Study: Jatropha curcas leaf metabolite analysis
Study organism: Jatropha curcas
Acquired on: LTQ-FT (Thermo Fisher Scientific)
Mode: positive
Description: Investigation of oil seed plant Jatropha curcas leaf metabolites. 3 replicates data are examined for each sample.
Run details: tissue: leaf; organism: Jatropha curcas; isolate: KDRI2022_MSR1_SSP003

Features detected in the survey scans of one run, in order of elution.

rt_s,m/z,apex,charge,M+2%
1506,635.159,5.6e3,-,-
1506,298.189,3.5e3,-,-
1506,377.047,3.3e3,-,-
1506,613.176,3.1e3,-,-
1506,812.977,3.0e3,-,-
1506,630.204,2.9e3,-,-
1509,541.281,4.7e3,-,-
1509,611.161,3.4e3,-,-
1513,266.233,4.2e3,-,-
1514,539.559,3.7e3,-,-
1514,437.151,2.9e3,-,-
1516,595.166,9.5e3,1,-
1516,437.131,7.9e3,-,-
1516,437.140,6.7e3,-,-
1516,309.004,6.6e3,-,-
1516,521.097,5.6e3,-,-
1516,527.114,5.3e3,-,-
1516,617.148,4.6e3,-,-
1516,229.141,3.2e3,-,-
1517,305.137,5.4e3,-,-
1517,465.103,4.7e3,-,-
1519,311.001,5.6e3,-,-
1521,832.397,4.2e3,-,-
1522,382.029,5.6e3,-,-
1522,266.233,4.0e3,-,-
1524,271.188,1.5e4,-,-
1524,818.409,3.4e3,-,-
1526,816.970,6.0e3,1,-
1527,208.039,6.7e3,-,-
1527,379.029,5.0e3,-,-
1527,821.362,3.0e3,-,-
1529,304.641,9.8e3,-,-
1529,553.930,6.2e3,-,-
1529,405.198,4.6e3,-,-
1529,266.233,4.1e3,-,-
1529,405.449,3.8e3,-,-
1533,359.747,3.4e3,-,-
1533,539.597,3.0e3,-,-
1533,203.090,3.0e3,-,-
1533,822.911,2.9e3,-,-
1536,304.634,6.9e3,-,-
1536,382.029,5.4e3,-,-
1536,625.114,4.0e3,-,-
1538,581.141,2.1e4,-,-
1538,290.575,1.1e4,-,-
1538,603.108,1.1e4,1,-
1538,351.079,1.0e4,-,-
1538,603.124,9.8e3,-,-
1538,290.569,7.4e3,-,-
1538,311.001,5.5e3,-,-
1538,415.198,5.1e3,-,-
1538,301.566,4.2e3,-,-
1538,301.560,4.2e3,-,-
1538,290.578,3.5e3,-,-
1538,611.278,3.2e3,-,-
1539,665.103,1.3e4,-,-
1541,379.039,2.2e4,1,-
1541,469.354,1.6e4,-,-
1541,405.459,5.7e3,-,-
1541,579.271,3.7e3,-,-
1541,213.018,3.0e3,-,-
1545,541.280,3.3e3,-,-
1547,411.199,1.9e4,1,-
1547,389.217,1.3e4,-,-
1547,470.357,5.0e3,-,-
1547,473.170,4.9e3,-,-
1547,411.188,4.0e3,-,-
1547,607.241,2.9e3,-,-
1548,406.244,5.3e3,-,-
1550,1123.648,1.0e4,-,-
1550,304.641,1.0e4,2,-
1550,405.196,5.6e3,-,-
1550,541.281,3.6e3,-,-
1550,539.592,3.0e3,-,-
1552,788.312,1.2e4,1,-
1552,309.004,6.8e3,-,-
1552,405.208,6.6e3,2,-
1552,305.136,5.7e3,-,-
1552,561.840,5.1e3,2,-
1552,266.233,4.5e3,-,-
1552,470.224,4.3e3,-,-
1552,272.191,4.2e3,-,-
1552,1125.603,3.5e3,-,-
1552,561.818,3.4e3,-,-
1552,553.240,2.9e3,-,-
1553,380.022,1.4e4,1,-
1553,470.357,7.1e3,-,-
1553,405.459,5.0e3,-,-
1553,208.038,3.9e3,-,-
1553,957.388,3.1e3,-,-
1555,304.634,7.9e3,2,-
1555,619.163,4.4e3,-,-
1555,818.414,4.1e3,-,-
1557,311.995,1.8e4,1,-
1557,382.029,5.5e3,-,-
1557,597.182,4.8e3,-,-
1557,298.189,3.4e3,-,-
1557,415.448,3.4e3,-,-
1560,271.189,1.3e4,-,-
1562,309.004,6.6e3,-,-
1563,565.156,1.3e4,1,-
1563,311.996,1.3e4,-,-
1563,409.111,7.4e3,-,-
1563,553.931,6.4e3,-,-
1563,304.645,4.2e3,-,-
1565,587.137,8.1e3,-,-
1565,311.001,5.7e3,-,-
1565,611.278,3.3e3,-,-
1565,612.290,3.0e3,-,-
1565,380.042,3.0e3,-,-
1567,304.635,6.9e3,-,-
1567,405.459,5.0e3,-,-
1567,814.945,3.8e3,-,-
1567,813.995,3.1e3,-,-
1568,819.987,3.7e3,-,-
1568,415.449,3.4e3,-,-
1570,405.196,5.4e3,-,-
1570,415.198,4.7e3,-,-
1570,608.275,3.7e3,-,-
1572,469.354,1.9e4,-,-
1572,812.992,6.7e3,-,-
1572,822.409,6.1e3,-,-
1572,810.295,2.9e3,-,-
1573,541.281,4.3e3,-,-
1575,539.545,4.0e3,-,-
1577,1124.649,8.4e3,-,-
1578,789.316,1.2e4,-,-
1578,811.905,7.0e3,-,-
1578,788.271,5.8e3,-,-
1578,789.303,4.3e3,-,-
1582,539.640,3.5e3,-,-
1585,304.641,1.1e4,2,-
1585,405.208,6.0e3,-,-
1585,405.459,5.5e3,-,-
1585,405.196,5.0e3,-,-
1585,619.164,3.6e3,-,-
1587,272.191,3.2e3,-,-
1590,415.448,3.4e3,-,-
1592,641.271,3.1e3,-,-
1594,540.613,1.4e4,-,-
1594,433.113,1.1e4,1,-
1594,235.183,1.0e4,-,-
1596,311.992,2.9e3,-,-
1599,557.058,6.4e3,-,-
1599,465.103,6.3e3,-,-
1599,563.075,5.5e3,-,-
1599,625.046,5.5e3,-,-
1599,727.209,4.9e3,-,-
1599,470.599,4.5e3,-,-
1601,433.113,1.8e4,1,-
1601,530.097,1.7e4,1,-
1601,565.156,1.7e4,-,-
1601,286.066,1.5e4,2,-
1601,923.223,9.8e3,1,-
1601,473.091,9.4e3,1,-
1601,473.100,9.0e3,-,-
1601,225.562,8.6e3,-,-
1601,495.088,7.5e3,-,-
1601,225.558,7.3e3,-,-
1601,405.208,5.6e3,2,-
1601,587.137,5.5e3,-,-
1601,1059.398,4.7e3,-,-
1601,433.108,4.7e3,-,-
1601,1035.975,4.5e3,-,-
1601,272.191,4.3e3,-,-
1601,565.134,3.4e3,-,-
1601,530.090,3.4e3,-,-
1601,269.809,3.2e3,-,-
1603,535.076,1.2e4,-,-
1603,286.060,4.3e3,-,-
1603,541.093,3.6e3,-,-
1603,286.063,3.1e3,-,-
1604,286.066,1.5e4,-,-
1604,470.097,6.9e3,-,-
1604,415.449,3.4e3,-,-
1606,225.562,6.3e3,-,-
1606,257.162,2.9e3,-,-
1608,491.336,7.7e3,-,-
1608,271.186,3.1e3,-,-
1610,311.995,1.5e4,1,-
1610,627.123,6.3e3,-,-
1610,309.004,6.2e3,-,-
1610,689.103,5.7e3,-,-
1610,225.563,5.7e3,-,-
1610,605.141,4.2e3,-,-
1610,383.592,3.0e3,-,-
1612,363.079,8.9e3,-,-
1612,605.126,5.6e3,-,-
1612,382.029,5.5e3,-,-
1612,363.070,3.1e3,-,-
1612,867.165,3.0e3,-,-
1613,579.150,1.5e4,1,-
1613,867.215,1.3e4,1,-
1616,540.947,1.0e4,-,-
1616,867.198,5.2e3,-,-
1616,889.197,4.7e3,-,-
1618,309.004,5.1e3,-,-
1618,405.459,4.7e3,-,-
1618,203.096,3.1e3,-,-
1619,304.634,7.5e3,-,-
1619,311.001,6.2e3,-,-
1621,608.267,3.4e3,-,-
1622,530.097,5.7e3,-,-
1622,305.136,5.7e3,-,-
1622,1156.282,3.5e3,-,-
1624,379.039,2.3e4,1,39
1624,304.641,1.0e4,2,-
1624,405.208,5.9e3,-,-
1624,382.029,5.6e3,-,-
1624,553.930,5.2e3,-,-
1624,405.447,4.8e3,-,-
1624,415.449,4.4e3,-,-
1624,626.279,4.2e3,-,-
1624,551.352,3.5e3,-,-
1627,812.993,5.7e3,-,-
1627,814.945,3.3e3,-,-
1629,570.325,7.1e3,-,-
1631,812.421,5.0e3,-,-
1632,379.039,2.2e4,1,-
1632,311.001,5.0e3,-,-
1632,298.189,5.0e3,-,-
1632,305.143,4.9e3,-,-
1634,609.119,1.3e4,-,-
1634,405.207,5.0e3,-,-
1635,359.749,7.2e3,-,-
1637,293.563,2.0e4,-,-
1637,1173.269,1.3e4,1,-
1637,1129.220,1.1e4,1,-
1637,282.583,1.1e4,-,-
1637,1129.272,1.0e4,1,-
1637,283.074,8.7e3,-,-
1637,665.080,7.0e3,-,-
1637,283.078,6.7e3,-,-
1637,1168.257,5.7e3,-,-
1637,575.644,5.7e3,-,-
1637,208.036,5.4e3,-,-
1637,378.045,4.0e3,-,-
1637,249.203,3.1e3,-,-
1638,584.106,1.4e4,2,-
1638,584.622,1.3e4,-,-
1638,1092.992,1.2e4,2,-
1638,1152.258,1.2e4,-,-
1638,866.689,8.9e3,-,-
1638,866.153,5.4e3,2,-
1638,564.653,4.1e3,-,-
1640,547.145,1.7e4,-,-
1640,363.595,1.1e4,2,-
1640,529.134,9.3e3,-,-
1640,1213.258,7.7e3,-,-
1640,359.756,6.7e3,-,-
1640,293.575,4.4e3,-,-
1640,294.071,3.2e3,-,-
1641,565.174,2.2e4,-,-
1641,293.563,2.1e4,-,-
1641,609.120,1.5e4,-,-
1641,595.166,1.4e4,-,-
1641,311.995,1.4e4,-,-
1641,343.073,1.3e4,-,-
1641,282.568,1.2e4,-,-
1641,584.140,1.1e4,-,-
1641,655.125,8.5e3,-,-
1641,649.080,7.1e3,-,-
1641,382.029,6.3e3,-,-
1641,617.148,6.1e3,-,-
1643,298.189,2.9e3,-,-
1644,536.228,1.5e4,-,-
1646,379.039,1.8e4,-,-
1646,229.140,3.8e3,-,-
1647,609.305,3.3e3,-,-
1649,304.634,7.0e3,-,-
1649,811.904,6.5e3,-,-
1651,271.188,2.0e4,1,-
1651,309.004,6.9e3,-,-
1651,405.196,6.0e3,2,-
1651,626.279,4.5e3,-,-
1651,324.207,3.0e3,-,-
1652,304.641,1.0e4,-,-
1652,816.970,5.3e3,-,-
1652,415.198,4.1e3,-,-
1652,229.141,3.2e3,-,-
1654,469.354,1.9e4,-,-
1654,540.613,1.5e4,-,-
1654,795.334,1.2e4,-,-
1654,304.634,8.0e3,-,-
1654,553.931,5.1e3,-,-
1654,1120.731,4.7e3,-,-
1654,812.422,4.2e3,-,-
1654,1123.726,4.1e3,-,-
1654,612.290,3.3e3,-,-
1656,311.995,1.2e4,-,-
1656,819.987,3.3e3,-,-
1659,236.184,1.5e4,-,-
1659,1124.650,8.3e3,-,-
1659,249.206,8.2e3,-,-
1659,551.352,4.9e3,-,-
1659,816.942,4.7e3,-,-
1659,813.995,3.1e3,-,-
1661,469.354,2.2e4,1,-
1661,381.036,1.1e4,-,-
1661,208.039,7.8e3,-,-
1661,405.196,6.5e3,-,-
1661,631.263,5.7e3,-,-
1661,405.449,5.4e3,-,-
1661,415.198,5.4e3,-,-
1661,540.593,3.5e3,-,-
1661,821.893,3.4e3,-,-
1661,1125.604,3.3e3,-,-
1662,818.984,9.8e3,-,-
1662,1155.279,3.7e3,-,-
1666,271.189,1.7e4,-,-
1666,553.931,5.7e3,-,-
1666,405.459,5.5e3,-,-
1666,814.973,4.2e3,1,-
1666,818.968,3.8e3,-,-
1666,818.915,3.7e3,-,-
1666,611.263,3.1e3,-,-
1666,298.189,3.0e3,-,-
1667,381.036,9.3e3,-,-
1667,305.136,6.5e3,-,-
1667,1126.689,6.1e3,-,-
1667,415.449,4.6e3,-,-
1669,389.217,8.9e3,-,-
1669,411.199,8.6e3,-,-
1669,296.971,3.6e3,-,-
1669,844.458,3.2e3,-,-
1670,816.986,2.0e4,1,-
1670,470.357,6.6e3,-,-
1670,405.208,6.4e3,-,-
1670,610.212,6.0e3,-,-
1670,382.029,5.5e3,-,-
1670,608.267,4.8e3,-,-
1670,820.980,3.5e3,-,-
1672,814.989,1.7e4,1,-
1672,812.992,7.0e3,-,-
1674,553.262,1.5e4,-,-
1674,309.004,5.9e3,-,-
1674,814.945,4.6e3,-,-
1674,579.270,4.1e3,-,-
1677,272.191,4.1e3,-,-
1679,405.459,5.0e3,-,-
1681,380.022,1.5e4,1,-
1681,553.596,1.5e4,-,-
1681,867.215,1.0e4,1,-
1681,304.641,9.9e3,-,-
1681,304.634,9.3e3,-,-
1681,810.439,7.4e3,-,-
1681,305.142,7.2e3,-,-
1681,249.206,7.2e3,-,-
1681,309.004,5.9e3,-,-
1681,343.081,5.5e3,-,-
1681,610.298,5.2e3,-,-
1681,608.275,4.0e3,-,-
1681,818.415,3.4e3,-,-
1682,565.134,1.1e4,-,-
1682,579.127,6.1e3,-,-
1682,587.114,4.7e3,-,-
1682,579.141,4.5e3,-,-
1682,821.392,3.5e3,-,-
1684,271.188,1.9e4,-,-
1684,266.233,5.6e3,-,-
1684,587.129,5.1e3,-,-
1686,333.120,8.2e3,-,-
1688,491.336,1.0e4,-,-
1688,711.239,9.7e3,-,-
1688,322.156,5.1e3,-,-
1688,1125.652,3.5e3,-,-
1690,591.265,2.1e4,-,-
1690,224.550,2.0e4,2,-
1690,644.285,1.8e4,1,-
1690,471.098,1.6e4,-,-
1690,540.947,8.7e3,-,-
1690,224.548,8.5e3,-,-
1690,449.083,7.9e3,-,-
1690,249.206,7.8e3,-,-
1690,324.635,6.6e3,-,-
1690,717.256,6.1e3,-,-
1690,570.827,6.0e3,-,-
1690,405.447,4.3e3,-,-
1690,235.174,4.0e3,-,-
1690,810.341,3.2e3,-,-
1690,609.236,3.0e3,-,-
1690,811.444,2.9e3,-,-
1691,1057.383,1.8e4,-,-
1691,224.553,1.8e4,2,-
1691,539.078,1.0e4,-,-
1691,459.581,6.2e3,-,-
1691,305.143,4.4e3,-,-
1693,1367.292,1.9e4,1,-
1693,897.210,1.7e4,1,-
1693,224.555,1.7e4,2,-
1693,235.541,9.0e3,-,-
1693,235.547,5.7e3,-,-
1693,224.557,5.3e3,-,-
1693,359.751,4.0e3,-,-
1694,329.066,1.9e4,-,-
1694,916.183,1.8e4,2,-
1694,431.097,1.6e4,-,-
1694,224.556,1.4e4,2,-
1694,468.067,1.2e4,2,-
1694,285.056,1.2e4,-,-
